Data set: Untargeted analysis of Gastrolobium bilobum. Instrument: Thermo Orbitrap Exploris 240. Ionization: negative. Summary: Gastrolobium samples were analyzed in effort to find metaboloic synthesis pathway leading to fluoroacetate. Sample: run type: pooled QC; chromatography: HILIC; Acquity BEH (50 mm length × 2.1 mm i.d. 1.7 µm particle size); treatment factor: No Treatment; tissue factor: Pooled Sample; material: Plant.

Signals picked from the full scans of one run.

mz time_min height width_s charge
299.919 2.07 5.8e5 6 1
228.049 2.07 5.3e4 1 -
160.062 2.07 2.2e5 1 -
250.031 2.07 5.7e4 1 -
461.151 2.07 5.0e4 1 -
399.971 2.07 5.8e4 2 -
507.157 2.07 2.2e5 1 1
551.183 2.07 1.7e5 1 -
505.099 2.07 1.6e5 1 -
477.146 2.07 1.4e5 1 -
447.135 2.07 1.2e5 1 -
642.036 2.07 9.3e4 1 -
59.242 2.07 9.2e4 1 -
68.996 2.07 8.5e4 1 -
400.092 2.07 7.7e4 1 -
254.015 2.07 6.2e4 2 -
472.092 2.07 5.6e4 1 -
509.021 2.07 5.2e4 1 -
230.998 2.07 5.0e4 3 -
441.034 2.07 4.9e4 1 -
341.109 2.08 6.1e5 1 1
491.162 2.08 3.4e5 1 1
523.089 2.08 1.9e5 1 -
521.173 2.08 1.7e5 1 -
431.141 2.08 1.0e5 1 -
550.025 2.08 8.8e4 1 -
591.076 2.08 7.6e4 1 -
204.086 2.08 7.4e4 5 -
482.037 2.08 7.2e4 1 -
305.013 2.08 6.6e4 4 -
601.160 2.08 6.1e4 1 -
349.867 2.08 5.7e4 1 -
249.942 2.08 5.3e4 1 -
418.120 2.08 4.3e5 1 1
547.188 2.08 4.1e5 1 1
469.117 2.08 3.2e5 1 1
90.998 2.08 1.4e5 1 -
290.952 2.08 8.1e4 4 -
225.062 2.08 5.1e5 1 1
371.120 2.08 4.3e5 1 1
391.101 2.08 1.5e5 1 -
355.125 2.08 1.4e5 1 -
215.033 2.08 8.2e4 1 -
142.982 2.08 6.3e4 2 -
293.049 2.09 9.9e4 1 -
68.996 2.09 9.6e4 1 -
242.052 2.09 9.4e4 1 -
234.023 2.09 6.4e4 1 -
146.966 2.09 1.6e5 1 -
193.035 2.09 1.2e5 9 -
321.083 2.09 7.1e4 1 -
166.994 2.09 6.8e4 11 -
363.091 2.09 6.1e4 1 -
405.101 2.09 5.9e5 1 -
288.955 2.09 8.8e4 4 -
359.120 2.09 3.5e5 1 1
319.065 2.09 6.3e4 1 -
250.018 2.09 6.2e4 2 -
505.178 2.10 4.9e5 1 1
376.110 2.10 2.6e5 1 -
427.108 2.10 2.2e5 1 -
273.979 2.10 1.7e5 3 -
189.088 2.10 1.3e5 1 -
349.091 2.10 1.3e5 1 -
378.104 2.10 5.3e4 1 -
349.075 2.10 1.4e5 1 -
349.024 2.10 1.3e5 1 -
417.012 2.10 5.7e4 1 -
479.162 2.10 5.0e4 1 -
281.088 2.10 5.6e5 1 1
459.183 2.10 1.2e5 1 -
449.088 2.10 9.3e4 1 -
227.053 2.10 6.3e4 2 -
88.004 2.10 5.3e4 1 -
184.993 2.10 5.0e4 2 -
381.101 2.10 3.2e5 1 -
281.037 2.10 2.8e5 1 -
230.039 2.10 2.5e5 1 -
203.104 2.10 1.2e5 1 -
207.051 2.10 1.1e5 2 -
128.035 2.10 8.0e4 1 -
291.131 2.11 3.4e5 1 -
285.990 2.11 3.2e5 1 -
359.107 2.11 3.0e5 1 1
127.051 2.11 2.4e5 1 -
391.056 2.11 1.0e5 1 -
203.021 2.11 6.8e4 1 -
93.008 2.11 5.2e5 5 -
68.996 2.11 8.3e4 2 -
329.058 2.11 7.6e4 1 -
408.881 2.11 6.2e4 2 -
239.065 2.11 9.4e4 1 -
273.021 2.11 5.0e4 1 -
272.087 2.11 1.6e5 1 -
299.097 2.11 1.2e5 1 -
343.098 2.11 1.1e5 1 -
112.015 2.11 5.2e4 2 -
135.030 2.12 2.7e5 2 -
247.973 2.12 2.2e5 1 -
172.023 2.12 2.0e5 1 -
258.071 2.12 1.5e5 1 -
290.969 2.12 1.1e5 1 -
345.092 2.12 1.0e5 1 -
118.051 2.12 8.7e4 7 -
331.984 2.12 5.7e5 1 1
311.022 2.12 1.9e5 1 -
327.093 2.12 1.8e5 1 -
302.072 2.12 5.9e4 1 -
305.049 2.12 5.9e5 1 -
243.035 2.12 4.5e5 1 -
401.130 2.12 4.3e5 1 -
357.104 2.12 3.7e5 1 -
341.109 2.12 2.6e5 1 -
236.078 2.12 2.2e5 1 -
355.046 2.12 2.0e5 1 -
93.021 2.12 1.7e5 2 -
267.953 2.12 1.4e5 1 -
397.070 2.12 1.1e5 3 -
189.940 2.12 1.0e5 3 -
454.120 2.12 9.2e4 1 -
362.876 2.12 5.8e4 2 -
167.045 2.12 5.4e4 1 -
363.052 2.12 5.3e4 1 -
209.030 2.12 4.7e5 4 -
296.982 2.12 2.1e5 3 -
249.942 2.12 1.6e5 3 -
325.078 2.12 1.5e5 1 -
203.937 2.12 1.2e5 5 -
143.952 2.12 1.2e5 4 -
349.036 2.12 8.8e4 4 -
390.870 2.13 3.8e5 2 -
188.942 2.13 3.1e5 3 1
238.043 2.13 2.9e5 1 -
301.948 2.13 2.1e5 1 -
341.095 2.13 2.0e5 1 -
355.111 2.13 1.6e5 1 -
185.947 2.13 1.6e5 2 -
157.931 2.13 1.4e5 6 -
571.120 2.13 1.1e5 1 -
401.094 2.13 1.0e5 1 -
203.068 2.13 8.1e4 1 -
527.156 2.13 3.7e5 1 -
549.138 2.13 3.3e5 1 -
274.973 2.13 2.5e5 1 -
385.085 2.13 1.8e5 1 -
175.942 2.13 1.3e5 2 -
57.983 2.13 5.2e4 2 -
438.111 2.13 2.7e5 1 -
289.040 2.13 1.9e5 1 -
291.069 2.13 1.7e5 1 -
89.036 2.13 6.6e5 1 -
176.044 2.13 2.7e5 1 -
425.076 2.13 1.7e5 1 -
68.002 2.13 1.5e5 2 -
111.009 2.13 1.4e5 2 -
374.087 2.13 1.0e5 1 -
389.058 2.13 6.1e4 1 -
129.019 2.13 5.2e5 4 -
307.101 2.13 4.4e5 1 -
158.021 2.13 2.3e5 1 -
365.065 2.13 1.8e5 1 -
115.015 2.13 1.7e5 1 -
173.009 2.13 1.6e5 4 -
72.009 2.13 1.3e5 1 -
168.971 2.13 1.1e5 1 -
186.981 2.13 8.7e4 2 -
115.004 2.13 8.5e4 2 -
180.059 2.14 1.9e5 2 -
227.057 2.14 1.6e5 4 -
105.019 2.14 1.1e5 2 -
261.073 2.14 9.2e4 1 -
230.941 2.14 8.9e4 3 -
195.033 2.14 8.7e4 1 -
103.004 2.14 8.4e4 1 -
141.936 2.14 8.3e4 4 -
186.934 2.14 1.4e5 3 -
85.030 2.14 6.7e4 3 -
297.032 2.14 3.6e5 1 -
114.020 2.14 2.4e5 1 -
493.074 2.14 8.8e4 1 -
404.028 2.14 1.7e5 1 -
301.056 2.14 1.4e5 1 -
229.002 2.14 8.2e4 2 -
345.056 2.14 7.5e4 1 -
281.986 2.15 1.4e5 1 -
227.060 2.15 1.3e5 3 -
388.021 2.15 1.1e5 1 -
483.118 2.15 1.0e5 1 -
68.996 2.15 7.6e4 1 -
245.039 2.15 6.9e4 1 -
439.117 2.15 3.6e5 1 -
87.009 2.15 1.6e5 5 -
449.072 2.15 1.5e5 1 -
161.046 2.15 1.1e5 4 -
239.065 2.15 1.0e5 1 -
333.041 2.15 9.2e4 2 -
473.162 2.15 6.1e4 1 -
353.069 2.15 4.7e5 1 -
363.024 2.15 3.0e5 1 -
416.092 2.15 1.0e5 1 -
149.056 2.15 9.6e4 1 -
163.025 2.15 8.5e4 5 -
269.980 2.15 7.2e4 1 -
216.024 2.15 2.2e5 1 -
345.092 2.15 1.9e5 1 -
317.980 2.15 1.7e5 1 -
339.962 2.15 7.7e4 1 -
101.024 2.16 6.8e4 2 -
300.081 2.16 5.5e5 1 1
306.142 2.16 9.4e4 1 -
207.051 2.16 6.7e4 2 -
322.063 2.16 2.0e5 2 -
327.093 2.16 8.9e4 1 -
315.081 2.16 5.9e5 1 1
305.049 2.16 4.3e5 1 1
174.088 2.16 2.5e5 1 -
102.056 2.16 2.3e5 1 -
237.062 2.16 2.1e5 6 -
401.130 2.16 1.6e5 1 -
332.019 2.16 1.4e5 1 -
391.871 2.16 1.3e5 4 -
344.083 2.16 1.3e5 1 -
180.981 2.16 1.2e5 1 -
359.045 2.16 9.8e4 1 -
245.971 2.16 7.6e4 1 -
347.018 2.16 7.4e4 1 -
322.101 2.16 7.3e4 1 -
254.052 2.17 5.3e5 1 -
128.035 2.17 5.1e5 1 -
337.063 2.17 3.4e5 1 -
431.092 2.17 1.5e5 1 -
360.091 2.17 1.2e5 1 -
231.023 2.17 1.1e5 1 -
321.142 2.17 1.0e5 1 -
325.077 2.17 9.4e4 1 -
476.099 2.17 6.8e4 1 -
369.000 2.17 6.4e4 1 -
286.974 2.17 3.2e5 1 -
214.033 2.17 2.6e5 1 -
357.104 2.17 2.2e5 2 -
355.046 2.17 1.3e5 1 -
116.929 2.17 1.0e5 5 -
408.881 2.17 6.5e4 4 -
265.057 2.17 6.2e4 1 -
236.015 2.17 1.6e5 1 -
191.067 2.17 1.5e5 2 -
68.996 2.17 7.7e4 1 -
230.941 2.17 5.9e4 4 -
331.984 2.17 4.5e5 2 1
311.110 2.17 3.5e5 1 -
215.033 2.17 3.3e5 1 -
242.052 2.17 2.1e5 1 -
217.030 2.17 1.1e5 1 -
142.945 2.17 6.0e4 2 -
93.008 2.18 4.9e5 1 -
293.049 2.18 1.5e5 1 -
344.979 2.18 7.8e4 5 -
267.021 2.18 1.6e5 2 -
289.040 2.18 6.0e4 2 -
230.971 2.18 1.3e5 2 -
290.981 2.18 5.3e4 2 -
82.972 2.18 4.9e4 1 -
345.092 2.18 2.2e5 2 -
216.024 2.18 1.8e5 2 -
227.055 2.18 1.0e5 1 -
68.996 2.18 9.4e4 1 -
421.057 2.19 6.3e4 1 -
93.008 2.19 5.0e5 2 -
273.979 2.19 1.5e5 3 -
305.013 2.19 7.3e4 6 -
461.151 2.19 2.9e5 1 -
383.084 2.19 1.9e5 4 -
332.084 2.19 1.6e5 1 -
305.064 2.19 8.5e4 1 -
335.008 2.19 8.0e4 2 -
260.047 2.19 5.0e4 1 -
269.088 2.19 1.3e5 1 -
244.985 2.19 7.4e4 8 -
155.874 2.19 5.8e4 1 -
455.101 2.19 5.1e4 1 -
387.115 2.20 2.8e5 1 -
404.105 2.20 1.9e5 1 -
75.009 2.20 1.6e5 2 -
533.173 2.20 1.2e5 1 -
377.086 2.20 1.1e5 1 -
379.085 2.20 7.4e4 2 -
128.960 2.20 6.6e4 4 -
201.136 2.20 6.1e4 1 -
401.129 2.20 1.2e5 1 -
547.188 2.20 9.1e4 1 -
352.026 2.20 7.5e4 3 -
469.117 2.20 6.5e4 1 -
144.924 2.20 5.9e4 2 -
405.101 2.21 3.0e5 2 1
191.068 2.21 1.1e5 2 -
226.996 2.21 8.1e4 6 -
300.920 2.21 6.6e4 5 -
320.016 2.21 5.2e4 2 -
418.120 2.21 1.1e5 1 -
288.955 2.21 1.4e5 6 -
240.871 2.21 6.6e4 3 -
420.014 2.21 5.6e4 2 -
291.047 2.21 5.0e4 1 -
231.947 2.21 9.2e4 1 -
476.102 2.21 6.8e4 2 -
330.044 2.22 4.8e5 2 1
454.120 2.22 3.0e5 1 1
202.036 2.22 1.7e5 2 -
361.982 2.22 1.3e5 1 -
254.015 2.22 1.1e5 3 -
231.916 2.22 1.0e5 1 -
325.053 2.22 7.1e4 1 -
398.032 2.22 6.4e4 2 -
470.972 2.22 6.2e4 1 -
525.121 2.22 3.4e5 1 1
158.046 2.22 2.3e5 1 -
248.922 2.22 1.5e5 1 -
547.103 2.22 1.4e5 1 -
356.979 2.22 8.7e4 2 -
218.067 2.22 8.5e4 2 -
347.034 2.22 8.5e4 2 -
290.952 2.22 7.3e4 7 -
292.006 2.22 5.6e4 2 -
299.919 2.22 3.3e5 8 -
243.018 2.22 2.3e5 2 -
317.055 2.22 4.1e5 1 -
406.120 2.22 2.5e5 1 1
429.969 2.22 6.1e4 2 -
535.188 2.23 1.5e5 1 -
379.101 2.23 1.5e5 2 -
343.125 2.23 1.0e5 1 -
202.073 2.23 6.3e4 1 -
457.118 2.23 9.2e4 1 -
389.130 2.23 2.6e5 1 -
248.960 2.23 1.3e5 3 -
212.979 2.23 8.5e4 14 -
98.907 2.23 8.3e4 3 -
259.044 2.24 5.7e5 3 1
327.031 2.24 1.6e5 3 -
250.018 2.24 9.2e4 3 -
367.907 2.24 8.4e4 3 -
381.098 2.24 5.0e4 1 -
316.948 2.24 7.7e4 3 -
394.891 2.24 8.8e4 3 -
403.047 2.24 1.1e5 1 -
335.060 2.24 4.8e5 1 1
366.997 2.24 8.1e4 1 -
191.068 2.24 7.6e4 1 -
352.050 2.24 7.1e4 1 -
459.136 2.24 5.0e4 1 -
533.173 2.25 7.1e4 1 -
318.980 2.25 7.3e4 14 -
170.871 2.25 5.3e4 2 -
93.008 2.25 5.4e5 10 -
404.105 2.25 1.7e5 1 -
377.086 2.25 1.3e5 1 -
455.102 2.25 6.2e4 1 -
387.115 2.25 2.4e5 1 1
180.973 2.25 9.9e4 3 -
182.976 2.25 6.4e4 1 -
187.120 2.26 1.8e5 1 -
197.963 2.26 1.7e5 3 -
418.120 2.26 1.7e5 1 -
164.072 2.26 7.7e4 1 -
547.188 2.26 7.6e4 1 -
401.130 2.26 1.6e5 1 -
258.916 2.26 1.5e5 2 -
129.976 2.26 1.2e5 3 -
469.117 2.26 7.3e4 1 -
328.904 2.26 5.8e4 3 -
391.101 2.26 5.6e4 1 -
146.966 2.26 4.9e5 3 -
277.037 2.26 1.1e5 3 -
326.903 2.26 1.1e5 3 -
260.916 2.26 6.2e4 3 -
180.900 2.26 5.9e4 3 -
182.978 2.26 8.2e4 1 -
227.061 2.26 5.7e4 2 -
68.996 2.27 1.0e5 2 -
80.002 2.27 5.2e4 3 -
96.970 2.27 5.2e5 1 -
305.049 2.27 3.9e5 2 1
355.046 2.27 9.3e4 2 -
147.030 2.28 4.5e5 2 -
324.094 2.28 1.1e5 1 -
175.061 2.28 9.4e4 1 -
189.940 2.28 8.3e4 2 -
272.958 2.28 7.0e4 2 -
207.051 2.28 5.0e4 1 -
251.989 2.28 1.6e5 2 -
209.030 2.28 1.3e5 1 -
186.934 2.28 1.3e5 1 -
357.104 2.28 1.2e5 1 -
157.931 2.28 9.2e4 1 -
267.953 2.28 8.5e4 2 -
408.881 2.28 7.6e4 2 -
273.971 2.28 7.1e4 1 -
233.151 2.28 5.0e4 1 -
168.981 2.28 6.1e5 1 -
331.984 2.28 3.7e5 1 1
